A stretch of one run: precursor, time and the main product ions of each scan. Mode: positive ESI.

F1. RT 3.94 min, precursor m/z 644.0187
M/Z	Relative
644.0117	100
441.1639	12
603.0441	11
246.0523	11
482.1515	11
233.9332	10
324.9061	10
332.8392	10
474.9708	9
640.7827	9

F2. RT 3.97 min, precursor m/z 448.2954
M/Z	Relative
448.2951	100
231.0497	63
265.1671	51
196.0245	50
389.8575	50
215.9902	49
418.1577	47
314.2556	43
343.1616	43
364.9740	42

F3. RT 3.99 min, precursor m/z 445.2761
M/Z	Relative
445.2781	100
159.0022	16
380.1694	11
366.0496	11
129.0989	10
380.7036	10
443.2150	10
356.0599	10
373.1064	10
309.3839	9

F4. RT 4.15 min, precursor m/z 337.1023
M/Z	Relative
337.1035	100
324.1426	12
332.2322	6
263.1715	5
124.0355	5
245.9914	5
124.0763	4
257.9529	4
200.1235	4
261.1127	4

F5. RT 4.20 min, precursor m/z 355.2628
M/Z	Relative
355.2592	100
145.0987	18
159.1175	16
149.1298	14
121.0957	12
171.1179	11
353.2534	11
119.0811	11
304.9165	11
191.1033	11

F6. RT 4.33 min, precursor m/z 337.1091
M/Z	Relative
337.1057	100
270.1145	4
295.9420	4
111.8862	4
159.1197	4
165.8248	4
331.2182	4
84.9616	3
223.0820	3
257.0788	3

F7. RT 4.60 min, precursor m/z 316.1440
M/Z	Relative
149.0601	100
240.0529	27
180.1010	18
267.9525	11
284.0289	11
261.0530	10
160.0769	9
237.1465	9
83.0826	9
266.9466	9

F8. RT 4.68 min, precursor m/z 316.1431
M/Z	Relative
180.1006	100
303.1701	33
124.0737	27
240.0543	18
222.0429	14
149.0554	13
204.0313	12
258.0675	10
196.0612	8
188.0640	8

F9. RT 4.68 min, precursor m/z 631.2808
M/Z	Relative
631.2837	100
347.1221	49
240.0505	32
365.1457	19
508.2083	18
401.1385	16
400.1247	15
348.1309	14
452.1842	14
204.0413	12

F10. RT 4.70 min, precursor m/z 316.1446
M/Z	Relative
180.1013	100
149.0582	63
303.1655	35
222.0417	30
124.0758	27
258.0643	24
121.0884	12
181.1052	12
138.0923	11
214.0723	11

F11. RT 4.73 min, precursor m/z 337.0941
M/Z	Relative
180.1003	100
303.1669	87
316.1397	82
204.0370	40
125.0750	34
289.1222	31
304.1679	30
335.1822	29
187.2040	28
240.0551	27

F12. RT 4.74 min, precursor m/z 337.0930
M/Z	Relative
303.1652	100
180.0995	98
217.0729	33
154.9805	31
166.0972	30
173.1098	29
214.0714	28
205.0381	26
120.0812	23
233.1827	23

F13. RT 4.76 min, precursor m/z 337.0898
M/Z	Relative
316.1457	100
180.1020	73
332.0593	60
265.2117	58
319.0044	51
316.1055	43
210.0420	40
196.1395	38
261.0309	36
226.0269	33

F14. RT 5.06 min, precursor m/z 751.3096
M/Z	Relative
437.1955	100
438.1956	23
283.9283	12
465.2297	11
540.1226	11
161.1022	10
272.1585	10
635.0125	9
399.2190	9
241.9516	9

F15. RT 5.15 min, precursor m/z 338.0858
M/Z	Relative
291.8995	100
186.8821	72
231.0049	72
220.1688	69
294.0159	69
291.0320	67
314.1216	67
85.0989	61
332.1608	61
215.0615	56

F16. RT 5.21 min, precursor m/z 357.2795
M/Z	Relative
357.2761	100
135.1159	11
95.0887	9
161.1334	9
355.2574	8
145.1026	8
149.1319	8
99.0380	7
318.0050	7
212.9126	7

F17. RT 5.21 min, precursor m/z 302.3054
M/Z	Relative
302.3084	100
215.1221	11
287.2135	10
148.9715	8
106.0821	7
255.0555	6
299.0390	6
285.0177	6
201.1702	5
233.0802	5

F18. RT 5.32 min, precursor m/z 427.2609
M/Z	Relative
285.2414	100
286.2495	21
254.2673	13
408.2429	12
135.9864	11
377.0618	11
418.0199	11
368.9981	10
292.1888	10
124.0793	10

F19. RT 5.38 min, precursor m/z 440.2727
M/Z	Relative
299.2565	100
300.2610	25
438.1912	21
362.1645	8
394.0094	7
380.9673	7
420.7309	7
421.2743	7
149.1316	7
432.1856	7

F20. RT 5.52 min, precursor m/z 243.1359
M/Z	Relative
243.1350	100
173.0354	10
202.0832	10
138.0376	9
162.1025	9
155.0107	7
184.9952	7
81.0612	7
173.0081	7
193.1030	7

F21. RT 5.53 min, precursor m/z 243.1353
M/Z	Relative
243.1372	100
88.0356	5
82.0254	4
86.0989	4
209.1241	4
239.9875	4
106.0400	4
84.9593	3
109.0971	3
159.0112	3

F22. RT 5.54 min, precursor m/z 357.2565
M/Z	Relative
248.9848	100
148.0045	94
273.2892	94
139.0745	89
147.1221	89
336.0018	89
259.0927	77
331.2195	77
187.1305	71
279.1136	71

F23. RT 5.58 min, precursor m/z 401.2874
M/Z	Relative
401.2892	100
126.0897	14
190.9955	13
382.0301	12
352.9131	12
291.0892	11
271.1184	10
377.2455	9
99.9656	9
111.1130	9

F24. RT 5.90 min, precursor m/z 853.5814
M/Z	Relative
853.5938	100
172.9430	12
811.0861	11
432.8984	11
429.3372	10
756.9311	10
516.7567	10
804.5890	10
584.0935	9
352.1248	9

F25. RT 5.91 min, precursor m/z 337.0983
M/Z	Relative
130.1388	100
237.0320	88
308.8913	88
282.9335	69
318.1216	67
168.1763	60
264.9655	60
330.9218	55
125.1184	50
190.1317	50

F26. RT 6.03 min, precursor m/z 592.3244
M/Z	Relative
301.1561	100
303.1761	25
180.1003	24
299.1383	21
302.1575	16
273.1651	16
343.1642	15
304.1667	11
344.1666	9
589.2943	9

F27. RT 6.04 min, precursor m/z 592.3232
M/Z	Relative
301.1559	100
343.1639	22
303.1723	18
180.1040	15
302.1587	14
466.2271	9
181.1057	7
287.2112	6
450.1911	5
273.1578	5

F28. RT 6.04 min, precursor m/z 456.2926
M/Z	Relative
313.2740	100
454.2944	17
314.2773	11
393.2385	6
282.2785	5
155.0076	5
85.1015	5
436.2799	5
315.2764	4
437.2897	4

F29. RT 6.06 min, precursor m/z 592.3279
M/Z	Relative
301.1552	100
303.1692	35
180.1016	29
343.1628	20
302.1590	20
273.1679	15
214.9682	10
592.3309	10
466.2354	10
369.1017	9

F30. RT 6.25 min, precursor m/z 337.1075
M/Z	Relative
337.1050	100
205.0131	9
179.0107	9
301.1582	8
80.9485	7
276.1629	7
284.1076	7
201.1783	7
305.2570	6
239.0986	6

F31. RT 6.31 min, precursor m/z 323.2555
M/Z	Relative
323.2552	100
283.2609	17
265.2527	10
97.1019	9
303.1866	9
135.1154	6
139.1086	6
150.1355	6
247.2390	6
248.2623	5

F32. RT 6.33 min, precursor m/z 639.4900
M/Z	Relative
339.2214	100
639.4876	98
357.2324	91
375.2414	36
358.2375	16
340.2233	16
321.2124	14
376.2487	8
375.2010	4
322.2092	4

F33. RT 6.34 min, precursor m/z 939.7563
M/Z	Relative
639.4891	100
357.2332	44
640.4930	38
339.2212	34
375.2427	20
345.2382	14
358.2343	10
641.4941	9
340.2247	9
321.2111	5

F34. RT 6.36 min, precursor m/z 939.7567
M/Z	Relative
639.4901	100
357.2325	53
339.2213	51
640.4910	39
375.2434	25
641.4888	14
345.2390	12
321.2122	10
358.2356	9
376.2452	8

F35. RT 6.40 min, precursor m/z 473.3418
M/Z	Relative
473.3447	100
117.0901	11
138.1372	9
105.0456	9
454.5460	8
299.2612	7
433.2408	7
88.0400	7
101.0709	7
314.2798	7

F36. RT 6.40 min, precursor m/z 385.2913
M/Z	Relative
385.2910	100
357.2275	11
375.2453	10
303.1835	9
285.1683	8
139.1164	7
287.1324	7
100.0747	7
381.2118	7
321.1881	6

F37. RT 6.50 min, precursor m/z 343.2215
M/Z	Relative
343.2254	100
341.2667	36
127.0781	10
334.2698	10
198.2293	8
105.0681	7
121.1052	7
164.0462	7
159.0170	6
299.2502	6

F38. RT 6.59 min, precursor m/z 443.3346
M/Z	Relative
443.3368	100
140.0678	10
164.9355	7
166.0878	5
179.0188	5
257.0984	5
434.1387	5
315.2415	5
403.2101	5
246.9872	4

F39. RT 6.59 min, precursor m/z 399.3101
M/Z	Relative
399.3069	100
176.9765	11
324.2344	10
317.2226	9
221.9800	9
184.0733	8
256.1495	8
365.9767	8
354.3799	6
397.3958	6

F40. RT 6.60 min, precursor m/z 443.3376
M/Z	Relative
443.3335	100
318.2061	17
401.2242	8
220.9810	7
317.1989	7
210.1184	7
161.9845	7
441.3214	6
429.8278	6
379.0428	5

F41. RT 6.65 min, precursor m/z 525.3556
M/Z	Relative
525.3531	100
341.3039	31
509.4076	11
89.0408	9
151.1103	9
327.2063	9
421.2660	8
173.0184	8
260.0510	7
184.0750	7

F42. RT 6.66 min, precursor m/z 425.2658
M/Z	Relative
425.2660	100
423.2760	11
387.2436	11
177.1666	10
386.8371	9
265.2676	9
163.1529	8
361.1579	8
392.0632	8
261.0296	8

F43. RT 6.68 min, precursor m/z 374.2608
M/Z	Relative
374.2595	100
337.2083	89
331.2145	82
161.1311	71
240.2855	66
312.9169	61
206.1253	59
243.1369	57
149.0183	54
107.0766	52

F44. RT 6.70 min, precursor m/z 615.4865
M/Z	Relative
415.2546	100
133.0836	55
416.2536	42
498.1821	33
220.0709	31
211.0614	27
283.0630	27
534.3303	27
168.0374	26
177.1101	26

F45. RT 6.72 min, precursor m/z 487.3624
M/Z	Relative
487.3610	100
313.2686	7
123.1193	3
467.3230	2
292.2737	2
354.1003	2
257.2538	2
461.9083	2
175.0687	2
176.1178	2

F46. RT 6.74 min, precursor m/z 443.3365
M/Z	Relative
443.3354	100
377.2658	10
378.2660	5
335.1733	3
292.9962	2
346.1196	2
225.0844	2
263.1501	2
124.1221	2
334.1819	2

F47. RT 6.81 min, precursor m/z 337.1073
M/Z	Relative
337.1042	100
138.0373	3
189.0121	3
126.0877	3
122.1025	3
192.0729	2
180.0831	2
319.2155	2
174.9908	2
177.0103	2

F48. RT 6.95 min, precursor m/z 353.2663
M/Z	Relative
353.2663	100
184.0742	13
331.3043	10
313.2929	9
115.0609	9
152.1037	9
351.2888	8
144.9837	8
342.0998	8
130.9725	7

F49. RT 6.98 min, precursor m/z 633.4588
M/Z	Relative
633.4522	100
409.3189	12
589.1901	11
131.0943	10
494.3508	10
574.1332	10
522.2571	9
227.1160	9
345.2351	9
513.9383	9

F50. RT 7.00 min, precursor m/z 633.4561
M/Z	Relative
633.4587	100
494.5064	12
131.1239	7
414.2060	7
373.2122	6
299.1904	6
523.7641	5
595.2419	5
225.1121	5
521.8829	5

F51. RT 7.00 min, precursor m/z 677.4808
M/Z	Relative
677.4844	100
538.5173	11
297.1345	8
326.3043	8
184.0642	7
209.0887	7
389.1739	6
341.3151	6
233.1770	6
308.3038	6

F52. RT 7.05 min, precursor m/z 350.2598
M/Z	Relative
350.2569	100
149.0130	24
331.2192	21
239.2334	20
313.2745	14
112.0282	13
121.0360	12
314.2668	10
167.0236	9
240.2375	8

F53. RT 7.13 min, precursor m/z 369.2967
M/Z	Relative
369.3006	100
173.0787	6
367.1241	6
344.0965	5
225.0709	5
299.1957	4
240.9631	4
309.1295	4
367.1499	4
219.0197	4

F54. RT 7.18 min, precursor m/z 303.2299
M/Z	Relative
303.2285	100
137.0967	9
123.0812	8
97.1026	8
258.1611	7
269.1339	7
211.0810	6
139.0720	6
219.1082	5
154.9276	5

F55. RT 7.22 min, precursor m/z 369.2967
M/Z	Relative
369.3005	100
283.0815	9
171.1024	7
367.2867	7
367.3284	7
86.0974	6
105.0686	6
124.0856	5
319.2971	5
366.8591	5

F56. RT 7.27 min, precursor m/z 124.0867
M/Z	Relative
124.0871	100
99.9457	2

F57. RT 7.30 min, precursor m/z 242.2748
M/Z	Relative
176.0858	100
83.0836	91
201.1903	91
201.1030	71
212.9204	56
227.0943	53
85.0995	50

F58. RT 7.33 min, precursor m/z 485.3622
M/Z	Relative
485.3616	100
313.2765	27
341.3064	24
418.3070	11
415.3081	9
342.3033	9
482.3392	8
483.3493	8
483.3863	8
443.3548	8

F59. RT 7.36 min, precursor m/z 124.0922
M/Z	Relative
124.0887	100
78.0340	4
113.9637	4

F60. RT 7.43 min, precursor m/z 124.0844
M/Z	Relative
124.0872	100
84.0517	3
113.9490	3
84.0432	3

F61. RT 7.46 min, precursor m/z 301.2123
M/Z	Relative
301.2130	100
258.2513	17
276.2634	6
240.2399	4
81.0659	3
97.1022	3
259.2629	3
277.2675	2
260.2684	2
257.2532	2

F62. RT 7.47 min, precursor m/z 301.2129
M/Z	Relative
301.2124	100
258.2520	21
240.2405	7
276.2643	6
89.0598	2
257.2471	2
259.2570	2
299.2811	2
95.0829	1
103.0780	1

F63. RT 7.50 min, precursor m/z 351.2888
M/Z	Relative
351.2890	100
184.0723	12
349.1609	7
349.3960	6
107.0861	5
214.0964	5
131.0910	5
278.1333	5
247.1358	5
79.0216	4

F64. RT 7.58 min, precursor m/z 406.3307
M/Z	Relative
406.3280	100
360.3293	15
155.0110	7
339.2236	5
123.1185	4
404.2054	4
99.0460	4
185.0853	4
204.9382	4
240.0465	4

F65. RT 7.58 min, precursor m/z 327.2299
M/Z	Relative
327.2256	100
248.2489	12
266.2577	10
265.2610	9
214.1938	8
137.0601	8
181.1677	7
213.1148	7
284.2652	7
168.1483	6

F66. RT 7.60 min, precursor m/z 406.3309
M/Z	Relative
406.3303	100
360.3210	15
361.3261	12
339.2169	8
367.9795	6
339.1761	6
195.1109	6
404.2002	5
217.0561	5
184.0721	5

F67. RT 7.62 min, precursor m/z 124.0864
M/Z	Relative
124.0868	100
115.9655	3

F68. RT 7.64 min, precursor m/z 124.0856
M/Z	Relative
124.0871	100
84.0655	3
84.0411	3
94.0327	2

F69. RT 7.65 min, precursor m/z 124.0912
M/Z	Relative
124.0876	100
123.0920	12
123.9643	3

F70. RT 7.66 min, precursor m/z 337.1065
M/Z	Relative
337.1064	100
143.9120	6
235.0990	5
265.2518	5
140.9959	5
327.2204	4
286.1437	4
323.9326	4
241.0725	3
200.8750	3

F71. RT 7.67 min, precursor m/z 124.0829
M/Z	Relative
124.0867	100
83.0624	6
115.9679	4
116.9734	4
96.0837	3

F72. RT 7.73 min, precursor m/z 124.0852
M/Z	Relative
124.0862	100
84.0438	7
115.9662	4
83.0571	3
102.9524	2

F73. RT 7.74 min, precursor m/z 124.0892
M/Z	Relative
124.0860	100
83.0610	3
101.9438	3
100.9463	2

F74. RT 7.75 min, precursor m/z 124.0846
M/Z	Relative
124.0865	100
107.0629	3
102.9537	3
108.0645	2
83.0600	2

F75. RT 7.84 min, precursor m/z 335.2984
M/Z	Relative
335.3019	100
319.2935	41
123.1151	38
235.7985	38
109.1009	31
149.0593	29
90.9985	25
95.0866	24
333.2403	24
276.8667	23

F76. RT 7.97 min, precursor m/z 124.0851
M/Z	Relative
124.0875	100
83.0633	4
108.0696	2
115.9617	2

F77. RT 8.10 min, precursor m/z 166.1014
M/Z	Relative
124.0861	100
166.0986	80
138.0830	10
138.1038	8
80.9459	6
108.9034	6
125.0680	6
84.0467	5

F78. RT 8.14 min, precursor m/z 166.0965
M/Z	Relative
166.0974	100
124.0872	56
125.0888	17
149.0847	15
84.0447	10
125.0751	10
148.0886	9

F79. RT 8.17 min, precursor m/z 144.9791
M/Z	Relative
121.9649	100
85.0417	9
131.9560	7
121.9356	5

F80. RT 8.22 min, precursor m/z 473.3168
M/Z	Relative
417.2535	100
305.1326	78
361.2005	50
471.3327	39
249.0703	32
418.2553	21
250.0735	12
362.1862	11
471.2938	11
203.0170	10

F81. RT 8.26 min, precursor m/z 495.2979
M/Z	Relative
495.2979	100
404.7454	10
169.0220	9
227.1300	8
378.8226	8
389.0768	7
437.2455	7
82.9417	7
90.9770	7
184.0758	7

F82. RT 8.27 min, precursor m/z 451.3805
M/Z	Relative
436.4107	100
270.3141	47
184.1321	38
408.4192	19
138.1255	14
437.4265	13
268.2946	12
271.3202	11
366.4174	10
291.8722	9

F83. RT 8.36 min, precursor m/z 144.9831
M/Z	Relative
121.9652	100
144.9806	32
104.0443	18
131.9649	10
103.0477	4
117.9844	4
119.9744	4

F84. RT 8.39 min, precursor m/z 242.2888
M/Z	Relative
242.2858	100
85.1010	14
163.1593	10
238.8968	5
226.1758	5
173.0699	4
231.9070	3

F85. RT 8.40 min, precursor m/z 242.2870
M/Z	Relative
242.2843	100
85.1003	14
184.8884	14
237.9886	7
162.1011	6
81.0692	5
134.9699	4
213.9796	4

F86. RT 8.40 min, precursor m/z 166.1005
M/Z	Relative
124.0854	100
80.9323	9
125.0852	7
133.9789	7
148.0785	6

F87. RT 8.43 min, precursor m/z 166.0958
M/Z	Relative
166.0983	100
124.0875	85
125.0873	18
125.0691	14
122.0726	7
148.0831	6
124.0660	6
162.0111	4

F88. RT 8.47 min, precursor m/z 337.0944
M/Z	Relative
93.0719	100
171.0560	97
251.2371	82
179.1798	74
139.0812	71
297.1569	71
193.0965	68
95.0876	65
152.0078	65
207.0180	65

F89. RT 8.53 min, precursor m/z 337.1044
M/Z	Relative
337.1017	100
169.0396	15
181.9264	7
312.8850	7
211.0396	6
318.3064	6
126.0263	5
303.1721	5
136.0072	5
335.1578	5

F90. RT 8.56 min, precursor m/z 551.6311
M/Z	Relative
551.6293	100
298.3499	18
211.9724	9
340.7812	9
282.2787	8
389.7766	7
459.9246	7
549.6089	7
299.3453	6
346.1624	6

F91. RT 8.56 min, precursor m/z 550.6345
M/Z	Relative
550.6302	100
298.3442	9
299.3487	3
547.4863	3
165.0959	3
486.1709	3
384.7395	3
548.4567	3
216.0963	3
296.2636	3

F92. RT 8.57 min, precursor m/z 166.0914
M/Z	Relative
124.0873	100
125.0707	15
151.0062	6
119.9743	4
149.0838	4
149.1047	3

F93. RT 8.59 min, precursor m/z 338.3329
M/Z	Relative
309.1141	100
123.0402	84
184.8925	82
97.1044	71
202.0451	71
237.1419	61
257.1481	58
336.1764	55
169.0272	53
334.3578	50

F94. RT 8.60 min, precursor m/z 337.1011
M/Z	Relative
335.2255	100
169.0379	70
276.8825	48
299.1232	46
242.8347	39
191.0298	38
122.0887	32

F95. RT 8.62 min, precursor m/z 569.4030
M/Z	Relative
81.0311	100
311.3042	76
300.2809	70
427.3184	62
184.8930	55
115.0787	52
170.0332	50
283.2805	48
302.8346	47
504.6819	47

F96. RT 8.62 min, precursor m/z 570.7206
M/Z	Relative
570.7223	100
568.5633	31
273.1827	16
301.2985	11
184.8895	10
81.0341	9
382.7764	8
380.2380	7
534.5292	7
568.7159	7

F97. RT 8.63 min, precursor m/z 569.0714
M/Z	Relative
534.5020	100
310.3124	71
270.2797	59
431.2774	59
282.2810	58
325.2263	52
359.2189	47
566.4167	47
171.0203	44
300.2931	44

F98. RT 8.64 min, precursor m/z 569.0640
M/Z	Relative
81.0297	100
186.1388	88
310.3120	85
553.5427	78
233.0214	70
362.9359	67
550.5659	64
447.2896	61
280.2672	54
90.0588	52

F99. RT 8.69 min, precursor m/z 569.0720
M/Z	Relative
310.3155	100
282.2771	92
232.0653	84
226.9514	83
299.3095	73
244.1564	67
132.9770	64
566.5690	53
206.0766	52
283.2916	50

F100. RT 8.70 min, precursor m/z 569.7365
M/Z	Relative
282.2888	100
300.2819	78
90.9780	70
185.8920	66
284.8239	61
567.5609	53
424.7339	50
80.9460	45
252.2655	45
352.7999	45

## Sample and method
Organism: Homo sapiens
Instrument: impact
Method: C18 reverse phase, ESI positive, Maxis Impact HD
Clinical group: healthy
Material: feces
Time: day 24
Extract: ethanol-water (9:1)
Dataset: Malawi Legume Study
